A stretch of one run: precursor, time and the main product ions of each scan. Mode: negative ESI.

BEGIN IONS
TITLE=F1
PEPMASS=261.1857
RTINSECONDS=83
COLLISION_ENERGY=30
234.054 100
END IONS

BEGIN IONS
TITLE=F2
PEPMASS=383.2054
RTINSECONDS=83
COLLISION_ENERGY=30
258.059 4
347.258 100
365.261 9
365.277 4
END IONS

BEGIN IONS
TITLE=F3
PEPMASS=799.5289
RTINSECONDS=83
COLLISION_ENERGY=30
61.989 100
739.552 5
750.553 10
752.556 3
752.572 2
786.522 16
786.560 3
799.528 26
END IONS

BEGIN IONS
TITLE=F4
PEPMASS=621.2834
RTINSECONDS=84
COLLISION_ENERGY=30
111.019 77
328.233 4
513.226 5
513.253 4
577.243 100
621.278 2
END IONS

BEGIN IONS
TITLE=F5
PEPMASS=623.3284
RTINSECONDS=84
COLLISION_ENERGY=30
111.019 100
253.091 15
283.242 10
327.231 83
579.234 8
579.264 3
END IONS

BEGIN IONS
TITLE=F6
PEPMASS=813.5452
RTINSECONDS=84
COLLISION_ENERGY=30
61.989 100
753.560 13
813.549 33
END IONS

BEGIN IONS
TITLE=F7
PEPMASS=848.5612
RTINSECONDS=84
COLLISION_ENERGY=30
335.216 4
556.462 5
736.537 100
736.607 3
766.501 3
774.543 2
END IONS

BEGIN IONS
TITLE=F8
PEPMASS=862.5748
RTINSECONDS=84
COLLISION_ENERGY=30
111.019 4
570.483 4
750.554 100
END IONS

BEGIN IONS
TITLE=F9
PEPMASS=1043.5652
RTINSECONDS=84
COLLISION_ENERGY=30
111.018 52
275.193 16
301.219 10
305.166 10
327.233 13
397.137 19
655.330 42
673.344 18
750.530 16
750.559 10
750.582 10
931.540 100
983.573 53
1043.564 66
END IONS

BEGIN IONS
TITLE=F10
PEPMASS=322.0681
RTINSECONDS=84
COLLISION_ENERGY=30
61.986 80
65.998 55
97.031 13
112.037 100
112.047 86
124.039 60
138.027 16
139.037 32
END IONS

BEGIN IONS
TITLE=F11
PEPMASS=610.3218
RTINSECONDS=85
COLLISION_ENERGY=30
54.037 12
61.988 13
98.026 100
275.194 28
534.168 10
534.202 19
END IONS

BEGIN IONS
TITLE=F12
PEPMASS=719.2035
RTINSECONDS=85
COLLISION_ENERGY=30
41.998 3
111.019 40
531.170 20
607.173 100
END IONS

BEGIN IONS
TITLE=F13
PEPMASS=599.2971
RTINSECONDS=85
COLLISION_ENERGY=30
87.009 87
88.005 6
111.020 51
253.087 19
301.211 52
302.222 89
303.212 21
303.230 100
END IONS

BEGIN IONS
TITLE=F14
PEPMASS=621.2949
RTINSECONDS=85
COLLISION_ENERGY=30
111.020 100
327.225 2
471.199 2
513.255 7
577.245 67
END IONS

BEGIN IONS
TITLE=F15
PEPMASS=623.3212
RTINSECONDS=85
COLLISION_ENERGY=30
111.020 100
253.093 10
283.242 7
327.232 38
END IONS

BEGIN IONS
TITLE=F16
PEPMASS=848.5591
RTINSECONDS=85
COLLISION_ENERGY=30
111.020 3
556.480 4
736.537 100
748.529 5
748.560 4
END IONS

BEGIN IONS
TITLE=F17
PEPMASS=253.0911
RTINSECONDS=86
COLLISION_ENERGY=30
59.015 88
61.990 100
71.017 18
79.959 39
85.031 7
89.029 15
91.042 8
96.961 31
173.074 94
END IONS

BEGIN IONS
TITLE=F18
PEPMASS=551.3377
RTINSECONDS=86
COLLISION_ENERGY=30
253.092 7
254.220 2
255.232 100
END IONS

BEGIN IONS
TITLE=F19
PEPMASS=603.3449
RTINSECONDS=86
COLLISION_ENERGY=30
111.021 100
255.226 6
END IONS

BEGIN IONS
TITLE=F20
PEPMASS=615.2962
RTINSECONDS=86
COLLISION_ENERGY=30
75.008 59
103.003 100
277.220 27
END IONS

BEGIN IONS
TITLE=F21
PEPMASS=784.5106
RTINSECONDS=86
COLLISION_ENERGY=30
179.059 1
568.484 4
737.543 1
738.532 1
748.538 55
751.567 2
784.508 100
END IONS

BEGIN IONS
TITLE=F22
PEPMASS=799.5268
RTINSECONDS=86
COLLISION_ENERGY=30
61.989 100
736.530 3
739.556 10
796.620 3
END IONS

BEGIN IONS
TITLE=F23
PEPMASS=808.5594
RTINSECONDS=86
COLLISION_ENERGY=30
568.471 6
748.536 100
END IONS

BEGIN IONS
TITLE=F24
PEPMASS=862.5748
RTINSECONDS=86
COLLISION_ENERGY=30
111.022 2
179.055 2
570.489 3
750.554 100
750.602 2
END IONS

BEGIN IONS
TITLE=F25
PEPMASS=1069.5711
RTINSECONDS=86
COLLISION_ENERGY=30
111.019 100
275.202 15
301.215 10
397.131 8
655.320 10
655.346 17
681.344 20
681.360 14
699.358 22
750.560 23
957.537 25
957.573 50
1009.566 8
1069.570 46
END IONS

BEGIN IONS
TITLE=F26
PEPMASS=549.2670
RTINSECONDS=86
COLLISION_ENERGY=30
59.012 3
61.988 3
253.090 14
253.108 2
253.180 2
253.216 100
253.265 4
257.099 3
464.296 4
END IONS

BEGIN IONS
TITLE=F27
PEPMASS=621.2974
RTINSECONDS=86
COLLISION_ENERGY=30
111.020 100
513.237 4
577.243 66
END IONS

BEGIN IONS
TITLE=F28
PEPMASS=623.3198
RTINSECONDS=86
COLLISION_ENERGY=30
111.020 100
253.092 10
283.241 7
327.232 45
579.246 3
END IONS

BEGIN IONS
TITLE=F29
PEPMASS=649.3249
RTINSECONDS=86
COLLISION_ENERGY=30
111.019 100
327.231 4
422.271 5
END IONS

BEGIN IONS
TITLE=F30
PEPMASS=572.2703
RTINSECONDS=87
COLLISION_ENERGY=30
61.989 42
253.093 24
254.096 8
275.202 71
276.205 100
END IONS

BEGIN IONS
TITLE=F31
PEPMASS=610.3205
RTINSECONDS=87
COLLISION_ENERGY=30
54.034 65
54.039 17
98.022 100
301.202 32
301.220 24
327.237 25
534.165 64
END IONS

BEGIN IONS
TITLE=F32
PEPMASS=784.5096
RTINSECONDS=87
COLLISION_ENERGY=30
119.033 2
179.058 2
724.500 2
736.512 2
736.536 1
736.559 3
737.525 2
737.562 3
746.160 2
748.530 42
748.598 1
772.481 2
772.519 11
784.503 100
END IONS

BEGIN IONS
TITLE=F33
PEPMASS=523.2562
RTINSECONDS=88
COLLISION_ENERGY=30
59.014 2
101.018 4
112.039 5
119.037 5
143.036 4
161.046 5
189.130 4
215.183 3
227.201 100
243.173 36
253.087 62
269.155 16
287.163 38
287.208 14
END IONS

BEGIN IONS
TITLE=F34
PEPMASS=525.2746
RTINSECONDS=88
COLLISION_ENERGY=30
227.198 3
245.189 25
253.093 43
255.099 4
289.181 100
331.269 6
332.265 72
336.230 4
525.273 31
END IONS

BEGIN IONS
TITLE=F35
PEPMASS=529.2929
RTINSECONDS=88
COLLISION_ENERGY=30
131.035 51
155.074 11
253.091 100
275.196 30
END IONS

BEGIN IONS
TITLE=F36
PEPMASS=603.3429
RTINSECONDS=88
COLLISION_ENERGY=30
111.018 100
END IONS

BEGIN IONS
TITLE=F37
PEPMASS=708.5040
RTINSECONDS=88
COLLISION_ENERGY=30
59.013 1
89.023 5
101.023 7
113.025 6
119.032 4
131.033 6
143.034 2
179.057 5
528.436 29
708.499 100
END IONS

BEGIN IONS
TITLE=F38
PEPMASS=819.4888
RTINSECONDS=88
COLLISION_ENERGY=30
141.055 2
245.192 3
289.175 4
303.158 3
307.193 100
308.190 3
309.201 7
745.555 9
745.598 4
783.542 3
783.599 4
785.543 4
785.559 5
819.481 14
END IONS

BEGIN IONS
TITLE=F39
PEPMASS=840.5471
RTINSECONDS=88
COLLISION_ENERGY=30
75.009 3
103.003 18
736.540 100
766.530 12
766.569 12
780.599 6
780.610 12
790.537 3
840.558 9
END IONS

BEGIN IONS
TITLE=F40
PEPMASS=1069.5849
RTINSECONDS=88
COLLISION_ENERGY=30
111.019 100
275.194 9
379.121 21
397.136 11
655.331 10
673.333 11
673.365 5
681.345 35
699.360 13
707.370 5
957.538 31
957.566 54
1009.590 15
1069.580 48
END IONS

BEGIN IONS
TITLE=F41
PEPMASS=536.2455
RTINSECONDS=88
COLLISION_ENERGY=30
307.258 44
308.261 100
382.209 21
412.215 33
END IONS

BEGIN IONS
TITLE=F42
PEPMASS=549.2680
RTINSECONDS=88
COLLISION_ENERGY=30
59.012 2
253.092 19
253.216 100
464.302 5
END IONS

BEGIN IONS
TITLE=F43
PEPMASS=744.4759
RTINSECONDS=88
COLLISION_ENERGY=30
325.197 6
708.511 19
744.475 100
END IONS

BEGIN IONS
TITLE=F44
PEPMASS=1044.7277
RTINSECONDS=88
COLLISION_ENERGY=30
111.019 52
259.091 12
307.188 42
379.126 9
655.312 35
656.317 12
656.338 31
708.390 25
726.382 21
736.535 100
736.578 8
932.534 12
932.564 28
984.579 19
END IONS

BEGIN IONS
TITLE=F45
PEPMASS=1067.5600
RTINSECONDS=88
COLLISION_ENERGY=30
111.019 84
179.059 8
273.185 2
397.133 26
415.144 3
555.283 50
653.317 54
681.345 28
699.355 100
955.534 75
955.570 33
END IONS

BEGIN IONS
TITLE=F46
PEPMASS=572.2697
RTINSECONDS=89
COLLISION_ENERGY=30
61.989 43
253.093 21
254.095 8
275.200 72
276.204 100
END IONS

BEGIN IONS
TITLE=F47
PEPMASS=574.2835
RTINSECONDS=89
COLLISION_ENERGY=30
61.989 100
277.215 9
278.219 13
END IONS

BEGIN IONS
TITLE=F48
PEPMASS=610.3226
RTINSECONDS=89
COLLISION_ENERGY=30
54.035 35
98.024 100
253.091 31
275.197 15
534.180 63
END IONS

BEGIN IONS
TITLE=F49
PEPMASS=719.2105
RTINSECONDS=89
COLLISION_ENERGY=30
111.018 100
187.021 3
207.095 5
209.120 5
253.084 5
531.157 24
531.180 23
531.251 5
607.179 52
639.367 3
719.207 3
END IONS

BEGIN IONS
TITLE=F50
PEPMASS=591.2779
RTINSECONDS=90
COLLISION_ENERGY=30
78.919 71
80.917 51
98.027 23
103.005 29
253.101 63
255.235 100
275.063 71
564.321 27
564.341 41
END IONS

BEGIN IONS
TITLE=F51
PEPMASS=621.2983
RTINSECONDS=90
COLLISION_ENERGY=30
111.020 100
486.222 3
513.244 4
577.240 34
END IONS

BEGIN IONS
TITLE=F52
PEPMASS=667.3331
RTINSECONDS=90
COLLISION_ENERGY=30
531.166 100
549.166 3
563.187 9
575.137 2
607.179 56
END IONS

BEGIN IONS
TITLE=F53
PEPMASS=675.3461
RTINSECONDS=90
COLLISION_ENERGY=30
41.996 7
111.020 100
275.197 35
277.203 6
305.088 6
415.146 29
END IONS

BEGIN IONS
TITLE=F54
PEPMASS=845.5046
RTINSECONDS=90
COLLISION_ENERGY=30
61.990 10
273.225 3
307.187 29
328.231 4
333.205 100
335.197 4
335.221 98
771.558 14
771.594 14
795.554 14
809.639 13
END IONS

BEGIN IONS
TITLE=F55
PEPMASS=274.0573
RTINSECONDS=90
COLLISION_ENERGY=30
41.999 5
111.018 4
123.042 27
150.053 100
END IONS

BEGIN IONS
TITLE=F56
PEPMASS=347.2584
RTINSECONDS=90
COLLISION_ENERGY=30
57.033 6
65.040 6
111.087 23
169.089 14
187.116 5
329.242 20
347.254 100
END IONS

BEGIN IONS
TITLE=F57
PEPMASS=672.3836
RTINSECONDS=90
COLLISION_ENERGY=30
61.988 14
111.019 100
END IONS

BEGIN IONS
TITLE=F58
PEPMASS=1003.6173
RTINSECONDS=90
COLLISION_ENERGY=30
253.071 22
255.235 33
275.199 70
379.123 20
397.147 20
491.315 68
511.284 92
655.316 100
681.356 18
699.338 18
736.542 46
796.631 19
957.528 21
957.560 32
END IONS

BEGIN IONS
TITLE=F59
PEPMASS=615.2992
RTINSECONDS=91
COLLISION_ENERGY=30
75.009 43
103.003 100
275.202 4
END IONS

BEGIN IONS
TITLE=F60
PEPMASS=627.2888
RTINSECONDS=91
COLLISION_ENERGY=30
61.990 4
75.008 1
89.024 2
111.019 7
112.023 2
115.039 4
115.076 2
116.929 9
117.022 4
117.060 1
138.139 2
275.207 3
600.381 7
627.288 100
END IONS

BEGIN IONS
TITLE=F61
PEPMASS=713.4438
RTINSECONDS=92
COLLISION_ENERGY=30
201.149 100
253.086 13
275.197 57
275.219 9
533.156 10
533.208 6
END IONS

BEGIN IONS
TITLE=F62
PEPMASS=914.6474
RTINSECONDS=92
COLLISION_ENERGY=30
75.005 11
103.004 29
782.629 23
810.633 82
862.536 55
914.640 12
914.660 100
END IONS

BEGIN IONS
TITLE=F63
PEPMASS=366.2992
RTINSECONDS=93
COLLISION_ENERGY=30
124.008 7
304.268 3
348.261 100
END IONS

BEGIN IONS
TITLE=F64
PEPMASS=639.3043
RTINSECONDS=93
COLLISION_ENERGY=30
103.005 25
127.003 38
127.018 5
127.039 16
129.020 63
147.029 29
253.089 100
299.203 42
END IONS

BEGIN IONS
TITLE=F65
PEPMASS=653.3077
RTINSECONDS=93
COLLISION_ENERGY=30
141.017 40
229.194 16
253.091 100
264.323 3
273.179 40
464.334 14
503.196 18
531.165 48
593.256 4
593.279 8
609.182 8
END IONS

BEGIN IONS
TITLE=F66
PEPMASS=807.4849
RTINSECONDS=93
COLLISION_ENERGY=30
295.152 2
745.577 9
757.614 9
807.486 100
END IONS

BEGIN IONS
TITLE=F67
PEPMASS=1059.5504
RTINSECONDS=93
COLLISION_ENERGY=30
103.003 17
215.910 8
547.244 53
699.354 11
1059.564 100
END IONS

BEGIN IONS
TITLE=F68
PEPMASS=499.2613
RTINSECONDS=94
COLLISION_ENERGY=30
263.196 100
END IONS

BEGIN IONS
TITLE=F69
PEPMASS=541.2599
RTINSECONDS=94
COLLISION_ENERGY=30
61.986 3
89.024 3
101.026 3
139.040 4
243.172 10
253.093 28
275.199 100
287.164 18
305.175 12
365.271 3
END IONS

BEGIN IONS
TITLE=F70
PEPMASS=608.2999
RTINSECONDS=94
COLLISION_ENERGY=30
54.035 13
98.024 68
171.101 5
273.186 9
299.043 9
504.158 6
532.169 100
END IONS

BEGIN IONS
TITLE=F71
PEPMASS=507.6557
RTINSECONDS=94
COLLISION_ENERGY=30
101.023 25
227.181 57
253.090 100
253.219 90
254.163 100
END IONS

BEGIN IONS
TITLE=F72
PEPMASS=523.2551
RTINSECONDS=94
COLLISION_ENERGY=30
227.201 100
235.078 3
243.174 12
243.210 2
253.092 39
269.152 9
287.164 14
287.202 4
END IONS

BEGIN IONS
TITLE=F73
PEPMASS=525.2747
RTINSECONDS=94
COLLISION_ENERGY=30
89.026 6
119.035 6
161.041 11
227.205 18
228.195 11
229.212 6
245.190 24
253.093 61
271.173 5
287.166 9
289.178 100
331.258 8
332.267 51
525.279 29
END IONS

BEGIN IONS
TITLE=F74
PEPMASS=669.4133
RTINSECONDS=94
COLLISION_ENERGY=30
157.077 4
157.121 18
159.030 5
253.092 12
255.234 8
275.195 8
275.209 11
532.155 10
533.173 100
537.197 8
565.188 20
577.166 6
609.183 69
609.250 4
END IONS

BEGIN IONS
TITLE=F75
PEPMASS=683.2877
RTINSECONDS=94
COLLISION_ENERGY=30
99.008 35
129.019 17
169.092 12
169.108 12
171.099 24
173.003 12
229.193 42
253.093 100
273.183 46
275.200 76
277.198 15
301.215 27
302.223 21
533.154 28
END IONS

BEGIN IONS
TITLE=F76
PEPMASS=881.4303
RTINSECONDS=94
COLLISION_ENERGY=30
367.213 3
756.220 1
881.435 100
END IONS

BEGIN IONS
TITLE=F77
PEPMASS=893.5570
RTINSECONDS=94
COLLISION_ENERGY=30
347.259 10
365.268 100
365.292 4
381.262 6
383.281 19
819.564 9
866.570 4
866.605 6
881.450 5
END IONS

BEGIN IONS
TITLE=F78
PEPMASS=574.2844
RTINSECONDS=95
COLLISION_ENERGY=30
61.989 100
275.200 10
276.205 3
277.216 4
278.216 5
END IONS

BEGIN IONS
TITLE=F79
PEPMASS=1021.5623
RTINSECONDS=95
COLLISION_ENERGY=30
61.988 22
229.194 9
253.091 100
273.185 44
275.197 60
509.273 54
511.278 18
511.296 12
511.328 4
810.647 5
961.552 4
961.581 14
1021.561 21
1021.577 7
END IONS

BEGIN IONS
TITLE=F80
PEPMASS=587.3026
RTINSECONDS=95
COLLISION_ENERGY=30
61.986 4
75.010 100
148.002 5
255.242 9
273.185 5
275.195 18
276.188 5
283.262 42
291.197 50
511.183 32
END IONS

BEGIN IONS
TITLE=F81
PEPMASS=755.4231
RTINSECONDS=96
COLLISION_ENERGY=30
103.000 1
225.009 1
265.146 1
691.423 3
737.482 3
755.428 100
END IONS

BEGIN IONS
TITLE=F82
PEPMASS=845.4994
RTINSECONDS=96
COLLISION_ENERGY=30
61.987 4
315.191 2
317.211 8
333.210 36
335.224 100
755.443 7
771.545 5
771.572 2
795.557 4
809.636 11
END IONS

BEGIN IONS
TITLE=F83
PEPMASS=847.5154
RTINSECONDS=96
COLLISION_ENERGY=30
273.222 2
299.202 3
317.197 2
317.212 3
335.221 100
336.227 4
811.638 5
811.659 3
END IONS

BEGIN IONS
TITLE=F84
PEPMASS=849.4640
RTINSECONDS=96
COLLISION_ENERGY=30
335.221 15
336.222 10
337.216 3
337.232 1
811.640 1
847.646 4
849.467 100
END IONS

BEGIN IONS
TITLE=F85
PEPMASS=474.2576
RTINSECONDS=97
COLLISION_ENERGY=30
112.040 11
192.011 14
281.249 100
474.260 16
END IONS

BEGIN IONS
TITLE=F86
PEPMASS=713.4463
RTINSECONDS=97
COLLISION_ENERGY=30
201.149 100
253.086 25
275.208 8
511.293 35
551.489 7
609.163 46
609.189 39
713.451 17
END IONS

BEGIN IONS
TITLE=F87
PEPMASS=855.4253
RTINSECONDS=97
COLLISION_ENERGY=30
61.990 2
303.238 5
778.590 10
780.600 8
781.594 100
781.631 7
781.881 2
794.591 2
794.632 3
795.613 8
805.601 4
808.625 3
855.430 26
END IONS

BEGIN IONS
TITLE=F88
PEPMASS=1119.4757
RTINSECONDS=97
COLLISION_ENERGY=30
185.998 4
187.022 12
607.182 25
607.234 4
608.194 2
1061.538 5
1061.584 17
1119.482 100
END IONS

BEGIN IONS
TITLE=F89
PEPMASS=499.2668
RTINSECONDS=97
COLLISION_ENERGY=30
249.182 100
END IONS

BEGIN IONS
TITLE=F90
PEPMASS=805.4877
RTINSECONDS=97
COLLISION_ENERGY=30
221.148 4
277.133 7
293.181 2
723.512 100
731.548 16
731.578 77
731.626 4
753.535 4
753.575 53
755.579 9
773.526 4
805.476 40
END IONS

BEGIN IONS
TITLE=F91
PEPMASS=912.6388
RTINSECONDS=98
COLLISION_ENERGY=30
276.200 8
380.128 9
397.139 12
750.507 29
752.524 10
782.638 10
808.617 69
808.646 18
810.652 27
838.528 17
862.518 49
862.548 56
862.614 28
912.638 100
END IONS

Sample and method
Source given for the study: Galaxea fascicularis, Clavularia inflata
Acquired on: ABI Sciex 6600 TripleTOF
Sample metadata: method: HILIC, negative mode; treatment: heat stress (33 °C); time: 72 h; material: whole coral holobiont; chromatography: HILIC; ACQUITY UPLC BEH Amide (100 x 2.1mm,1.7um)
Dataset: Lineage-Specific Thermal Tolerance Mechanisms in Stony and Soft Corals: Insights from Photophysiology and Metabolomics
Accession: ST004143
